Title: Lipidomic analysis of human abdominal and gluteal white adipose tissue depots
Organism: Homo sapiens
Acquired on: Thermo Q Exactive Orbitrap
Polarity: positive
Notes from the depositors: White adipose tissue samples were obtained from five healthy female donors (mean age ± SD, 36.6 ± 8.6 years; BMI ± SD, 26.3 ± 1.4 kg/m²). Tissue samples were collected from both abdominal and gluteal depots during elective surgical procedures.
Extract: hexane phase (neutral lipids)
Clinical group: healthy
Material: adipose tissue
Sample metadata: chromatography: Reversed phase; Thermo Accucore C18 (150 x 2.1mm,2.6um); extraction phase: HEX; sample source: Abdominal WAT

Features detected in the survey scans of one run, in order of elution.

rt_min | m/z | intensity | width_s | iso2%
4.90 | 429.1228 | 5.5e4 | 32 | -
4.94 | 362.2987 | 4.4e5 | 13 | -
4.94 | 519.3752 | 3.8e5 | 21 | -
4.94 | 723.5892 | 2.5e5 | 13 | -
4.94 | 683.0008 | 1.5e5 | 83 | -
4.94 | 813.5744 | 1.5e5 | 67 | -
4.94 | 563.4047 | 1.1e5 | 96 | -
4.94 | 368.2205 | 1.0e5 | 240 | -
4.94 | 835.5868 | 8.5e4 | 77 | -
4.94 | 372.0664 | 6.2e4 | 21 | -
4.99 | 705.0137 | 1.5e5 | 67 | -
4.99 | 727.0263 | 1.0e5 | 80 | -
4.99 | 749.0397 | 7.8e4 | 53 | -
4.99 | 458.3482 | 7.2e4 | 27 | -
5.03 | 681.4957 | 1.3e6 | 75 | -
5.03 | 770.0500 | 3.2e5 | 75 | -
5.03 | 791.5613 | 2.5e5 | 59 | -
5.03 | 340.2848 | 2.3e5 | 16 | -
5.03 | 832.6369 | 1.4e5 | 77 | -
5.03 | 458.4211 | 1.3e5 | 19 | -
5.03 | 422.3850 | 8.0e4 | 16 | -
5.03 | 663.4548 | 7.6e4 | 256 | -
5.03 | 893.8007 | 7.2e4 | 171 | -
5.03 | 532.3853 | 7.1e4 | 24 | -
5.07 | 616.4600 | 6.0e5 | 69 | -
5.07 | 638.9742 | 1.8e5 | 61 | -
5.07 | 548.3943 | 1.8e5 | 59 | -
5.07 | 356.9102 | 1.6e5 | 699 | -
5.07 | 534.3871 | 1.0e5 | 75 | -
5.07 | 519.7126 | 9.5e4 | 48 | -
5.07 | 338.3424 | 6.1e4 | 16 | -
5.12 | 638.4729 | 5.8e5 | 75 | -
5.12 | 748.0366 | 4.8e5 | 80 | -
5.12 | 340.3944 | 4.5e5 | 112 | -
5.12 | 519.0438 | 2.1e5 | 91 | -
5.12 | 660.9873 | 1.8e5 | 72 | -
5.12 | 395.3891 | 1.4e5 | 16 | -
5.12 | 612.5049 | 1.4e5 | 51 | -
5.12 | 504.7026 | 1.2e5 | 85 | -
5.12 | 346.8809 | 8.9e4 | 267 | -
5.12 | 372.1667 | 7.6e4 | 42 | -
5.16 | 468.4422 | 1.7e6 | 11 | -
5.16 | 744.5845 | 1.5e5 | 99 | -
5.16 | 317.3054 | 1.2e5 | 43 | -
5.16 | 301.2936 | 1.1e5 | 517 | -
5.16 | 259.1330 | 7.7e4 | 80 | -
5.16 | 825.7740 | 6.9e4 | 11 | -
5.16 | 342.3737 | 6.9e4 | 29 | -
5.16 | 255.1959 | 6.7e4 | 32 | -
5.16 | 640.5874 | 6.5e4 | 32 | -
5.16 | 370.1288 | 5.9e4 | 24 | -
5.21 | 615.9581 | 1.5e6 | 75 | -
5.21 | 628.1959 | 1.3e6 | 16 | 40
5.21 | 703.5089 | 1.1e6 | 77 | -
5.21 | 594.9480 | 1.8e5 | 69 | -
5.21 | 456.1415 | 8.8e4 | 216 | -
5.21 | 636.5573 | 8.4e4 | 19 | -
5.21 | 357.3007 | 7.3e4 | 11 | -
5.21 | 497.4252 | 6.0e4 | 19 | -
5.25 | 681.9974 | 1.0e6 | 77 | -
5.25 | 444.4419 | 1.7e5 | 35 | -
5.25 | 1168.8520 | 9.4e4 | 64 | -
5.25 | 698.5939 | 7.6e4 | 72 | -
5.25 | 253.1803 | 6.2e4 | 19 | -
5.30 | 659.4827 | 1.7e6 | 75 | -
5.30 | 656.5305 | 1.1e5 | 56 | -
5.30 | 753.6445 | 7.7e4 | 270 | -
5.30 | 337.2356 | 7.2e4 | 29 | -
5.30 | 601.5239 | 7.0e4 | 272 | -
5.30 | 739.6290 | 6.9e4 | 240 | -
5.34 | 352.2465 | 2.0e5 | 299 | -
5.34 | 1080.8000 | 2.0e5 | 67 | -
5.34 | 524.4532 | 1.2e5 | 99 | -
5.38 | 310.3110 | 3.4e5 | 13 | -
5.38 | 414.8686 | 9.2e4 | 525 | -
5.38 | 436.8714 | 8.1e4 | 16 | -
5.38 | 270.2148 | 7.4e4 | 51 | -
5.43 | 461.8661 | 2.5e5 | 64 | -
5.43 | 328.3214 | 2.4e5 | 35 | -
5.43 | 568.4790 | 1.4e5 | 77 | -
5.43 | 528.9086 | 1.1e5 | 48 | -
5.43 | 371.3272 | 8.6e4 | 179 | -
5.43 | 906.8463 | 7.3e4 | 134 | -
5.48 | 505.3909 | 1.4e6 | 64 | -
5.48 | 993.7501 | 1.8e5 | 61 | -
5.48 | 257.1000 | 9.3e4 | 115 | -
5.48 | 499.0799 | 8.2e4 | 200 | -
5.48 | 907.7766 | 7.2e4 | 21 | -
5.52 | 571.9319 | 1.5e6 | 67 | -
5.52 | 803.5444 | 7.6e5 | 14 | -
5.52 | 454.2937 | 5.5e5 | 37 | -
5.52 | 450.3587 | 2.7e5 | 88 | -
5.52 | 391.2586 | 2.3e5 | 29 | -
5.52 | 518.4068 | 1.7e5 | 456 | -
5.52 | 424.8979 | 1.5e5 | 512 | -
5.52 | 391.2639 | 1.5e5 | 27 | -
5.52 | 261.1490 | 1.5e5 | 35 | -
5.52 | 798.5924 | 1.4e5 | 14 | -
5.52 | 1124.8263 | 1.4e5 | 64 | -
5.52 | 473.3250 | 1.3e5 | 19 | -
5.52 | 480.3693 | 1.2e5 | 67 | -
5.52 | 373.9005 | 8.9e4 | 419 | -
5.52 | 797.7431 | 7.1e4 | 86 | -
5.56 | 279.1597 | 1.4e6 | 59 | -
5.56 | 483.3780 | 1.0e6 | 61 | -
5.56 | 422.3271 | 8.0e5 | 43 | -
5.56 | 948.7209 | 3.8e5 | 59 | -
5.56 | 540.4272 | 2.9e5 | 11 | -
5.56 | 413.2957 | 1.3e5 | 35 | -
5.56 | 840.6563 | 1.3e5 | 22 | -
5.56 | 307.8573 | 1.1e5 | 427 | -
5.56 | 436.3121 | 1.1e5 | 35 | -
5.56 | 481.2560 | 1.1e5 | 19 | -
5.56 | 341.2693 | 1.0e5 | 541 | -
5.56 | 363.2288 | 1.0e5 | 304 | -
5.56 | 486.3798 | 9.2e4 | 94 | -
5.56 | 545.4610 | 6.8e4 | 37 | -
5.61 | 904.6947 | 4.1e5 | 61 | 20
5.61 | 480.4271 | 1.4e5 | 91 | -
5.61 | 845.6125 | 1.2e5 | 19 | -
5.61 | 462.3679 | 1.1e5 | 37 | -
5.61 | 528.4275 | 8.6e4 | 43 | -
5.61 | 598.4453 | 8.4e4 | 86 | -
5.61 | 411.1728 | 8.0e4 | 43 | -
5.61 | 283.2271 | 7.9e4 | 48 | -
5.61 | 507.3682 | 7.4e4 | 32 | -
5.65 | 860.6683 | 4.9e5 | 59 | 17
5.65 | 554.4796 | 2.6e5 | 13 | -
5.65 | 1036.7736 | 2.4e5 | 67 | -
5.65 | 474.3800 | 2.2e5 | 149 | -
5.65 | 441.8883 | 9.3e4 | 501 | -
5.70 | 402.3585 | 1.4e6 | 11 | -
5.70 | 783.5758 | 1.1e6 | 11 | -
5.70 | 816.6419 | 5.4e5 | 56 | 16
5.70 | 301.2379 | 4.3e5 | 8 | -
5.70 | 259.1546 | 4.1e5 | 581 | -
5.70 | 528.4078 | 3.7e5 | 69 | -
5.70 | 992.7470 | 3.4e5 | 59 | -
5.70 | 430.3902 | 3.0e5 | 11 | -
5.70 | 506.3943 | 2.8e5 | 61 | -
5.70 | 773.6193 | 2.6e5 | 56 | -
5.70 | 436.4003 | 2.6e5 | 13 | -
5.70 | 504.3902 | 1.5e5 | 397 | -
5.70 | 371.1018 | 1.4e5 | 67 | -
5.70 | 544.4228 | 1.1e5 | 112 | -
5.70 | 500.3958 | 9.8e4 | 538 | -
5.70 | 532.3853 | 9.0e4 | 27 | -
5.70 | 362.2907 | 8.5e4 | 24 | -
5.70 | 554.4194 | 8.1e4 | 40 | -
5.70 | 740.6403 | 7.8e4 | 94 | -
5.70 | 342.3738 | 7.4e4 | 54 | -
5.74 | 288.9225 | 5.8e5 | 808 | -
5.74 | 451.3192 | 1.9e5 | 13 | -
5.74 | 294.2411 | 1.1e5 | 83 | -
5.74 | 363.2535 | 9.4e4 | 32 | -
5.74 | 257.1904 | 8.7e4 | 131 | -
5.74 | 476.3090 | 7.2e4 | 61 | -
5.79 | 824.6624 | 2.7e5 | 27 | -
5.79 | 729.5929 | 2.0e5 | 56 | -
5.79 | 655.5718 | 6.7e4 | 27 | -
5.83 | 772.6159 | 5.4e5 | 54 | -
5.83 | 829.6179 | 2.6e5 | 21 | -
5.83 | 392.3741 | 2.6e5 | 16 | -
5.83 | 298.3110 | 1.6e5 | 35 | -
5.83 | 427.2829 | 1.1e5 | 24 | -
5.83 | 405.3008 | 1.1e5 | 59 | -
5.83 | 336.1294 | 7.1e4 | 38 | -
5.87 | 461.3644 | 5.7e5 | 64 | -
5.87 | 932.6265 | 5.0e5 | 13 | -
5.87 | 478.1792 | 2.4e5 | 59 | -
5.92 | 728.5892 | 4.5e5 | 56 | -
5.92 | 388.2550 | 1.2e5 | 469 | -
5.92 | 386.4000 | 1.2e5 | 32 | -
5.92 | 852.6931 | 8.3e4 | 11 | -
5.96 | 483.8435 | 8.6e4 | 219 | -
6.01 | 338.3423 | 7.5e5 | 14 | -
6.01 | 640.5871 | 7.7e4 | 22 | -
6.01 | 302.2333 | 7.0e4 | 27 | -
6.01 | 602.4275 | 6.6e4 | 16 | -
6.01 | 308.2800 | 6.5e4 | 14 | -
6.05 | 476.3300 | 1.4e6 | 62 | 6
6.05 | 459.3032 | 9.9e5 | 62 | -
6.05 | 684.5629 | 4.3e5 | 54 | -
6.05 | 497.2592 | 1.7e5 | 46 | -
6.05 | 519.3600 | 1.3e5 | 51 | -
6.05 | 538.1461 | 9.6e4 | 32 | -
6.10 | 702.2149 | 1.4e6 | 11 | 46
6.10 | 504.3613 | 1.3e6 | 59 | -
6.10 | 481.2852 | 5.4e5 | 51 | -
6.10 | 364.3581 | 1.6e5 | 22 | -
6.10 | 490.3460 | 1.2e5 | 46 | -
6.10 | 492.8855 | 9.6e4 | 296 | -
6.10 | 261.1116 | 6.2e4 | 24 | -
6.15 | 322.1867 | 6.2e4 | 19 | -
6.15 | 754.6549 | 5.7e4 | 22 | -
6.19 | 457.2725 | 5.2e5 | 54 | -
6.19 | 640.5367 | 4.3e5 | 54 | -
6.19 | 454.4629 | 8.4e4 | 22 | -
6.19 | 507.3681 | 6.6e4 | 13 | -
6.23 | 476.3543 | 3.9e5 | 11 | -
6.23 | 325.2013 | 5.9e4 | 27 | -
6.28 | 464.3749 | 1.4e6 | 56 | 5
6.28 | 596.5108 | 3.9e5 | 56 | -
6.28 | 376.3154 | 3.0e5 | 11 | -
6.28 | 376.8159 | 2.4e5 | 11 | -
6.28 | 354.3011 | 2.2e5 | 13 | -
6.28 | 751.6220 | 1.9e5 | 24 | -
6.28 | 437.4364 | 8.6e4 | 16 | -
6.28 | 446.3487 | 7.9e4 | 85 | -
6.28 | 686.4975 | 7.5e4 | 258 | -
6.28 | 273.1854 | 7.4e4 | 64 | -
6.28 | 552.3937 | 6.8e4 | 35 | -
6.28 | 356.2895 | 6.3e4 | 19 | -
6.33 | 565.4060 | 5.0e5 | 11 | -
6.33 | 801.5540 | 3.0e5 | 11 | -
6.33 | 293.1748 | 8.8e4 | 91 | -
6.33 | 344.2437 | 7.4e4 | 54 | -
6.33 | 882.7622 | 7.2e4 | 35 | -
6.37 | 656.5103 | 1.2e5 | 38 | -
6.37 | 683.3681 | 9.1e4 | 59 | -
6.41 | 324.3268 | 1.6e5 | 35 | -
6.41 | 553.4880 | 1.3e5 | 46 | -
6.41 | 546.4377 | 8.7e4 | 72 | -
6.41 | 372.1670 | 7.0e4 | 13 | -
6.41 | 375.8449 | 6.9e4 | 21 | -
6.46 | 525.3116 | 1.6e6 | 8 | -
6.46 | 423.3270 | 3.4e5 | 16 | -
6.46 | 285.2066 | 1.2e5 | 576 | -
6.46 | 551.3940 | 9.2e4 | 21 | -
6.46 | 327.3459 | 9.1e4 | 43 | -
6.46 | 750.6260 | 8.9e4 | 290 | -
6.46 | 399.3478 | 7.5e4 | 53 | -
6.46 | 269.1754 | 7.0e4 | 43 | -
6.46 | 255.1960 | 6.8e4 | 94 | -
6.46 | 499.0803 | 5.8e4 | 35 | -
6.50 | 450.3377 | 1.0e6 | 8 | -
6.50 | 472.3195 | 5.9e5 | 8 | -
6.50 | 716.5306 | 8.4e4 | 11 | -
6.50 | 698.5939 | 6.5e4 | 29 | -
6.50 | 257.1375 | 6.5e4 | 32 | -
6.50 | 712.6096 | 6.1e4 | 32 | -
6.55 | 386.4000 | 1.2e5 | 24 | -
6.55 | 407.3142 | 9.2e4 | 40 | -
6.55 | 304.1550 | 6.4e4 | 19 | -
6.55 | 640.5859 | 6.1e4 | 21 | -
6.59 | 508.4584 | 3.6e5 | 51 | -
6.59 | 478.8453 | 6.0e4 | 19 | -
6.59 | 602.4283 | 5.9e4 | 32 | -
6.64 | 767.6605 | 6.6e4 | 234 | -
6.68 | 552.4846 | 3.5e5 | 54 | -
6.68 | 371.3273 | 8.6e4 | 77 | -
6.68 | 507.3677 | 7.1e4 | 29 | -
6.68 | 282.2798 | 6.7e4 | 29 | -
6.68 | 302.2331 | 6.2e4 | 40 | -
6.68 | 532.4226 | 5.9e4 | 24 | -
6.72 | 517.4307 | 9.4e5 | 40 | -
6.72 | 327.2535 | 8.8e5 | 43 | -
6.72 | 490.4023 | 3.4e5 | 35 | -
6.72 | 266.1733 | 2.5e5 | 64 | -
6.72 | 460.3646 | 1.7e5 | 219 | -
6.72 | 659.2886 | 1.4e5 | 64 | -
6.72 | 565.4061 | 1.4e5 | 11 | -
6.72 | 509.4619 | 1.2e5 | 51 | -
6.72 | 411.1199 | 7.9e4 | 72 | -
6.72 | 907.7773 | 7.3e4 | 72 | -
6.77 | 881.7591 | 1.2e5 | 152 | -
6.77 | 561.3391 | 1.1e5 | 27 | -
6.77 | 372.1669 | 7.3e4 | 45 | -
6.77 | 528.4271 | 7.0e4 | 50 | -
6.77 | 507.1394 | 7.0e4 | 16 | -
6.81 | 478.3903 | 1.1e6 | 67 | -
6.81 | 338.3424 | 7.4e5 | 13 | -
6.81 | 471.2884 | 3.5e5 | 35 | -
6.81 | 400.4158 | 1.2e5 | 29 | -
6.81 | 966.7976 | 7.8e4 | 35 | -
6.81 | 322.2724 | 6.7e4 | 45 | -
6.81 | 520.3344 | 6.6e4 | 27 | -
6.81 | 371.2802 | 6.0e4 | 43 | -
6.86 | 502.4114 | 3.7e5 | 53 | -
6.86 | 518.4336 | 1.7e5 | 40 | -
6.86 | 426.3951 | 7.6e4 | 29 | -
6.86 | 866.7803 | 7.1e4 | 45 | -
6.86 | 836.7711 | 6.9e4 | 24 | -
6.86 | 611.5462 | 5.8e4 | 35 | -
6.90 | 552.1982 | 1.1e6 | 32 | 30
6.90 | 509.3254 | 1.0e6 | 37 | 7
6.90 | 371.1020 | 1.4e5 | 35 | -
6.90 | 411.1728 | 7.8e4 | 136 | -
6.90 | 443.8335 | 6.1e4 | 40 | -
6.95 | 464.4321 | 3.5e5 | 48 | -
6.95 | 326.3424 | 3.1e5 | 56 | -
6.95 | 467.3145 | 1.3e5 | 29 | -
6.95 | 370.1292 | 7.6e4 | 285 | -
6.99 | 427.8476 | 8.0e4 | 245 | -
6.99 | 532.3855 | 7.5e4 | 80 | -
6.99 | 558.4379 | 7.4e4 | 45 | -
6.99 | 259.9161 | 5.7e4 | 16 | -
7.03 | 776.2339 | 1.1e6 | 13 | 62
7.03 | 445.3326 | 1.9e5 | 29 | -
7.03 | 294.2410 | 1.1e5 | 72 | -
7.03 | 257.1001 | 1.0e5 | 261 | -
7.03 | 358.8547 | 9.3e4 | 346 | -
7.03 | 464.8959 | 8.9e4 | 277 | -
7.03 | 674.4127 | 8.6e4 | 77 | -
7.03 | 362.2908 | 8.1e4 | 104 | -
7.03 | 251.0007 | 7.1e4 | 29 | -
7.03 | 518.3706 | 6.8e4 | 67 | -
7.03 | 369.2642 | 6.2e4 | 146 | -
7.08 | 710.4922 | 4.2e5 | 11 | -
7.08 | 687.4164 | 3.7e5 | 8 | -
7.08 | 340.3582 | 1.8e5 | 115 | -
7.08 | 964.7825 | 1.2e5 | 19 | -
7.08 | 612.1654 | 1.2e5 | 27 | -
7.08 | 969.7385 | 1.1e5 | 19 | -
7.12 | 568.4592 | 2.9e5 | 13 | -
7.12 | 971.7536 | 1.6e5 | 37 | -
7.12 | 334.8763 | 9.7e4 | 483 | -
7.12 | 579.9294 | 5.5e4 | 24 | -
7.17 | 420.4057 | 3.8e5 | 45 | -
7.17 | 403.3788 | 1.1e5 | 43 | -
7.17 | 504.8609 | 7.5e4 | 61 | -
7.17 | 499.0803 | 7.2e4 | 19 | -
7.17 | 476.3081 | 6.9e4 | 24 | -
7.21 | 764.6414 | 1.1e5 | 307 | -
7.21 | 280.2358 | 8.7e4 | 229 | -
7.21 | 270.2150 | 7.9e4 | 288 | -
7.21 | 746.5650 | 7.1e4 | 107 | -
7.21 | 287.1491 | 6.0e4 | 40 | -
7.26 | 510.3569 | 3.0e5 | 24 | -
7.26 | 469.2954 | 1.8e5 | 35 | -
7.26 | 536.4330 | 1.3e5 | 35 | -
7.26 | 317.8861 | 1.2e5 | 357 | -
7.26 | 414.1837 | 1.1e5 | 515 | -
7.26 | 469.3939 | 7.4e4 | 221 | -
7.26 | 862.7876 | 7.4e4 | 21 | -
7.26 | 325.2012 | 6.9e4 | 27 | -
7.26 | 616.4598 | 6.9e4 | 35 | -
7.26 | 409.2724 | 6.4e4 | 21 | -
7.26 | 768.7076 | 5.7e4 | 16 | -
7.30 | 469.3022 | 1.4e5 | 35 | -
7.30 | 910.7156 | 1.2e5 | 16 | -
7.30 | 447.3227 | 1.1e5 | 11 | -
7.30 | 308.2802 | 8.3e4 | 237 | -
7.30 | 712.6092 | 7.9e4 | 29 | -
7.30 | 354.8950 | 6.7e4 | 40 | -
7.34 | 915.6700 | 1.3e6 | 19 | 20
7.34 | 537.3143 | 9.2e5 | 11 | -
7.34 | 582.3720 | 7.4e5 | 11 | -
7.34 | 859.6072 | 2.4e5 | 21 | -
7.34 | 289.1803 | 1.6e5 | 37 | -
7.34 | 447.3808 | 1.5e5 | 37 | -
7.34 | 931.6437 | 1.1e5 | 13 | -
7.34 | 447.3738 | 1.1e5 | 16 | -
7.34 | 594.4471 | 8.1e4 | 59 | -
7.34 | 476.3592 | 7.6e4 | 45 | -
7.34 | 325.2378 | 6.0e4 | 21 | -
7.39 | 366.3737 | 4.2e5 | 11 | -
7.39 | 376.3792 | 1.7e5 | 40 | -
7.39 | 359.3528 | 1.7e5 | 40 | -
7.39 | 726.6251 | 8.6e4 | 237 | -
7.39 | 520.3341 | 6.5e4 | 16 | -
7.43 | 496.5102 | 8.2e4 | 43 | -
7.48 | 915.7073 | 3.5e5 | 8 | -
7.48 | 414.4316 | 3.1e5 | 24 | -
7.48 | 306.8523 | 1.7e5 | 549 | -
7.48 | 374.0639 | 7.0e4 | 184 | -
7.52 | 429.3739 | 1.5e6 | 11 | -
7.52 | 448.3919 | 5.4e5 | 11 | -
7.52 | 427.3793 | 3.3e5 | 19 | -
7.52 | 431.3529 | 2.9e5 | 8 | -
7.52 | 444.4061 | 2.1e5 | 24 | -
7.52 | 472.4377 | 1.9e5 | 22 | -
7.52 | 328.3581 | 7.3e4 | 221 | -
7.52 | 460.2933 | 5.8e4 | 51 | -
7.57 | 556.3654 | 1.5e5 | 22 | -
7.57 | 470.4213 | 1.5e5 | 45 | -
7.57 | 396.9078 | 7.0e4 | 250 | -
7.57 | 322.1867 | 6.5e4 | 224 | -
7.57 | 557.9161 | 5.8e4 | 35 | -
7.61 | 307.1910 | 4.7e5 | 13 | -
7.61 | 425.3637 | 3.8e5 | 40 | -
7.61 | 520.4370 | 1.4e5 | 40 | -
7.61 | 618.3498 | 1.1e5 | 365 | -
7.61 | 492.4436 | 8.4e4 | 13 | -
7.61 | 371.3277 | 6.0e4 | 112 | -
7.66 | 506.4218 | 1.3e6 | 32 | -
7.66 | 929.6852 | 1.7e5 | 11 | -
7.66 | 385.8738 | 1.0e5 | 293 | -
7.66 | 712.6097 | 7.7e4 | 176 | -
7.66 | 580.4186 | 6.3e4 | 16 | -
7.66 | 482.8558 | 5.8e4 | 27 | -
7.66 | 560.8736 | 5.6e4 | 21 | -
7.70 | 325.2014 | 6.0e4 | 21 | -
7.70 | 272.2226 | 5.6e4 | 72 | -
7.75 | 463.3203 | 8.3e4 | 24 | -
7.79 | 499.3197 | 7.0e5 | 29 | -
7.79 | 508.4265 | 9.4e4 | 16 | -
7.79 | 453.8625 | 7.5e4 | 234 | -
7.79 | 474.3439 | 7.0e4 | 75 | -
7.83 | 281.2118 | 7.1e4 | 237 | -
